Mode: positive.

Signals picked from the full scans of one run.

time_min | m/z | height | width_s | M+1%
15.02 | 145.952 | 4.4e1 | 21 | -
15.02 | 245.876 | 3.2e1 | 8 | -
15.02 | 678.666 | 2.0e1 | 5 | -
15.03 | 562.529 | 5.4e1 | 4 | -
15.03 | 588.530 | 3.6e1 | 6 | -
15.03 | 618.585 | 3.5e1 | 5 | -
15.03 | 544.481 | 3.3e1 | 7 | -
15.03 | 591.551 | 2.8e1 | 13 | -
15.03 | 635.623 | 2.4e1 | 7 | -
15.03 | 117.963 | 2.0e1 | 4 | -
15.03 | 647.432 | 1.6e1 | 7 | -
15.03 | 639.671 | 9.1e0 | 5 | -
15.04 | 113.015 | 6.3e1 | 4 | -
15.04 | 536.512 | 5.9e1 | 9 | -
15.04 | 548.510 | 5.4e1 | 13 | -
15.04 | 186.975 | 5.3e1 | 5 | -
15.04 | 484.486 | 3.4e1 | 8 | -
15.04 | 577.534 | 2.8e1 | 7 | -
15.04 | 665.664 | 1.3e1 | 3 | -
15.04 | 491.442 | 1.0e1 | 7 | -
15.04 | 564.546 | 4.8e1 | 7 | -
15.04 | 582.600 | 3.2e1 | 4 | -
15.04 | 563.522 | 2.3e1 | 5 | -
15.04 | 561.514 | 2.2e1 | 5 | -
15.05 | 144.985 | 3.9e1 | 10 | -
15.05 | 662.652 | 3.5e1 | 6 | -
15.05 | 124.963 | 1.4e1 | 5 | -
15.06 | 145.958 | 5.2e1 | 3 | -
15.06 | 518.466 | 3.5e1 | 7 | -
15.06 | 676.671 | 2.5e1 | 5 | -
15.06 | 471.460 | 1.3e1 | 5 | -
15.06 | 545.496 | 1.1e1 | 6 | -
15.07 | 620.599 | 4.4e1 | 7 | -
15.07 | 484.476 | 2.9e1 | 8 | -
15.07 | 100.957 | 2.6e1 | 4 | -
15.07 | 535.498 | 2.4e1 | 15 | -
15.07 | 156.987 | 1.9e1 | 4 | -
15.07 | 619.624 | 1.6e1 | 3 | -
15.08 | 634.613 | 4.1e1 | 3 | -
15.08 | 648.638 | 3.6e1 | 20 | -
15.08 | 478.446 | 2.3e1 | 7 | -
15.08 | 639.653 | 1.1e1 | 4 | -
15.08 | 653.683 | 1.1e1 | 4 | -
15.09 | 510.499 | 6.4e1 | 7 | -
15.09 | 602.553 | 4.3e1 | 5 | -
15.09 | 644.611 | 3.4e1 | 5 | -
15.09 | 603.404 | 2.4e1 | 6 | -
15.09 | 183.961 | 1.3e1 | 7 | -
15.09 | 223.986 | 5.9e1 | 7 | -
15.09 | 568.569 | 4.8e1 | 8 | -
15.09 | 624.636 | 3.9e1 | 11 | -
15.09 | 507.256 | 3.7e1 | 4 | -
15.09 | 481.450 | 1.6e1 | 6 | -
15.09 | 693.677 | 1.4e1 | 5 | -
15.10 | 138.976 | 3.4e1 | 18 | -
15.10 | 559.381 | 2.7e1 | 3 | -
15.10 | 490.424 | 2.0e1 | 4 | -
15.10 | 661.631 | 1.8e1 | 8 | -
15.10 | 694.697 | 1.7e1 | 4 | -
15.10 | 154.968 | 1.5e1 | 8 | -
15.10 | 185.985 | 1.2e1 | 5 | -
15.10 | 715.660 | 1.1e1 | 5 | -
15.11 | 243.880 | 6.7e1 | 8 | -
15.11 | 506.472 | 3.9e1 | 5 | -
15.11 | 621.598 | 2.4e1 | 5 | -
15.11 | 143.065 | 2.3e1 | 6 | -
15.11 | 649.641 | 2.0e1 | 9 | -
15.11 | 485.494 | 1.2e1 | 6 | -
15.12 | 558.492 | 3.4e1 | 7 | -
15.12 | 553.537 | 3.3e1 | 5 | -
15.12 | 630.597 | 3.1e1 | 10 | -
15.12 | 567.552 | 2.8e1 | 7 | -
15.12 | 758.542 | 2.5e1 | 7 | -
15.12 | 603.575 | 1.8e1 | 6 | -
15.13 | 144.980 | 6.4e1 | 9 | -
15.13 | 554.557 | 5.5e1 | 8 | -
15.13 | 622.622 | 4.4e1 | 5 | -
15.13 | 537.514 | 3.0e1 | 4 | -
15.13 | 110.016 | 2.7e1 | 22 | -
15.13 | 499.500 | 1.6e1 | 8 | -
15.14 | 620.605 | 5.2e1 | 4 | -
15.14 | 546.500 | 5.2e1 | 14 | -
15.14 | 634.623 | 5.0e1 | 10 | -
15.14 | 624.630 | 4.0e1 | 6 | -
15.14 | 636.643 | 4.0e1 | 5 | -
15.14 | 607.590 | 3.2e1 | 5 | -
15.14 | 571.461 | 2.9e1 | 6 | -
15.14 | 647.608 | 2.3e1 | 8 | -
15.14 | 651.637 | 1.7e1 | 3 | -
15.14 | 458.464 | 1.0e1 | 5 | -
15.15 | 186.979 | 6.0e1 | 8 | -
15.15 | 145.954 | 5.8e1 | 6 | -
15.15 | 680.666 | 2.0e1 | 4 | -
15.15 | 508.486 | 5.7e1 | 10 | -
15.15 | 596.611 | 4.7e1 | 6 | -
15.15 | 642.599 | 3.3e1 | 10 | -
15.15 | 549.515 | 3.1e1 | 10 | -
15.15 | 600.537 | 2.7e1 | 3 | -
15.15 | 544.478 | 2.6e1 | 6 | -
15.15 | 114.015 | 2.4e1 | 15 | -
15.15 | 103.957 | 1.8e1 | 6 | -
15.15 | 102.503 | 1.3e1 | 13 | -
15.16 | 622.612 | 5.1e1 | 4 | -
15.16 | 574.524 | 4.8e1 | 8 | -
15.16 | 602.549 | 3.7e1 | 3 | -
15.16 | 660.636 | 3.4e1 | 14 | -
15.16 | 466.436 | 3.0e1 | 4 | -
15.16 | 657.612 | 2.6e1 | 5 | -
15.16 | 692.678 | 2.1e1 | 9 | -
15.16 | 661.657 | 1.9e1 | 8 | -
15.17 | 480.451 | 4.7e1 | 10 | -
15.17 | 758.551 | 2.9e1 | 4 | -
15.17 | 674.647 | 2.9e1 | 14 | -
15.17 | 137.963 | 2.0e1 | 8 | -
15.17 | 693.711 | 1.8e1 | 3 | -
15.18 | 765.459 | 4.4e1 | 21 | -
15.18 | 142.990 | 4.4e1 | 17 | -
15.18 | 672.645 | 2.6e1 | 7 | -
15.18 | 486.496 | 1.5e1 | 6 | -
15.18 | 442.442 | 1.4e1 | 4 | -
15.18 | 136.019 | 1.0e1 | 7 | -
15.19 | 580.564 | 5.4e1 | 5 | -
15.19 | 582.595 | 4.3e1 | 3 | -
15.19 | 518.461 | 3.2e1 | 4 | -
15.19 | 551.538 | 3.0e1 | 4 | -
15.19 | 688.672 | 3.0e1 | 6 | -
15.19 | 183.956 | 1.4e1 | 5 | -
15.20 | 676.674 | 2.8e1 | 4 | -
15.20 | 652.670 | 2.7e1 | 5 | -
15.20 | 306.884 | 1.3e1 | 3 | -
15.20 | 112.967 | 1.3e1 | 13 | -
15.20 | 399.300 | 1.0e1 | 4 | -
15.20 | 471.320 | 3.8e1 | 2 | -
15.20 | 101.007 | 3.7e1 | 29 | -
15.20 | 664.662 | 3.4e1 | 3 | -
15.20 | 565.552 | 3.4e1 | 5 | -
15.20 | 558.499 | 3.3e1 | 4 | -
15.20 | 284.908 | 3.0e1 | 5 | -
15.20 | 313.895 | 2.3e1 | 6 | -
15.20 | 519.461 | 2.1e1 | 5 | -
15.20 | 481.449 | 1.9e1 | 4 | -
15.20 | 500.504 | 1.7e1 | 4 | -
15.21 | 534.495 | 6.6e1 | 17 | -
15.21 | 636.633 | 5.5e1 | 9 | -
15.21 | 117.959 | 2.7e1 | 17 | -
15.21 | 704.699 | 1.9e1 | 9 | -
15.21 | 694.710 | 1.4e1 | 3 | -
15.22 | 101.506 | 4.4e1 | 33 | -
15.22 | 616.577 | 3.8e1 | 7 | -
15.22 | 603.567 | 2.3e1 | 4 | -
15.22 | 483.467 | 1.7e1 | 4 | -
15.22 | 113.516 | 1.7e1 | 10 | -
15.22 | 494.798 | 1.4e1 | 8 | -
15.22 | 685.633 | 1.0e1 | 6 | -
15.23 | 512.516 | 4.6e1 | 5 | -
15.23 | 515.349 | 4.4e1 | 5 | -
15.23 | 518.467 | 3.9e1 | 4 | -
15.23 | 650.643 | 3.5e1 | 5 | -
15.23 | 146.978 | 3.1e1 | 4 | -
15.23 | 504.458 | 2.8e1 | 4 | -
15.23 | 167.989 | 1.6e1 | 7 | -
15.23 | 639.658 | 1.3e1 | 4 | -
15.23 | 488.399 | 1.2e1 | 3 | -
15.24 | 520.482 | 6.5e1 | 30 | -
15.24 | 606.588 | 6.2e1 | 9 | -
15.24 | 369.294 | 4.7e1 | 8 | -
15.24 | 539.531 | 3.6e1 | 5 | -
15.24 | 523.501 | 3.5e1 | 13 | -
15.24 | 579.572 | 3.3e1 | 6 | -
15.24 | 143.070 | 2.5e1 | 11 | -
15.24 | 527.523 | 2.1e1 | 8 | -
15.24 | 780.548 | 1.1e1 | 5 | -
15.25 | 604.575 | 6.0e1 | 7 | -
15.25 | 144.979 | 5.9e1 | 4 | -
15.25 | 596.600 | 5.4e1 | 7 | -
15.25 | 574.535 | 5.2e1 | 4 | -
15.25 | 537.520 | 4.2e1 | 3 | -
15.25 | 758.571 | 4.1e1 | 4 | 60
15.25 | 165.989 | 3.9e1 | 32 | -
15.25 | 593.572 | 3.8e1 | 11 | -
15.25 | 612.631 | 3.0e1 | 5 | -
15.25 | 696.641 | 2.3e1 | 7 | -
15.25 | 673.637 | 2.1e1 | 5 | -
15.25 | 443.310 | 1.6e1 | 4 | -
15.25 | 201.966 | 9.1e0 | 5 | -
15.26 | 526.530 | 5.1e1 | 8 | -
15.26 | 678.674 | 2.9e1 | 12 | -
15.26 | 499.501 | 2.0e1 | 5 | -
15.26 | 485.483 | 1.5e1 | 7 | -
15.26 | 100.010 | 6.7e1 | 38 | -
15.26 | 508.476 | 6.5e1 | 8 | -
15.26 | 622.622 | 5.3e1 | 5 | -
15.26 | 621.604 | 3.4e1 | 5 | -
15.26 | 638.667 | 3.1e1 | 5 | -
15.26 | 146.983 | 2.7e1 | 4 | -
15.26 | 686.644 | 2.5e1 | 9 | -
15.26 | 675.648 | 1.8e1 | 4 | -
15.26 | 677.679 | 1.4e1 | 4 | -
15.27 | 634.609 | 5.2e1 | 5 | -
15.27 | 600.552 | 3.7e1 | 3 | -
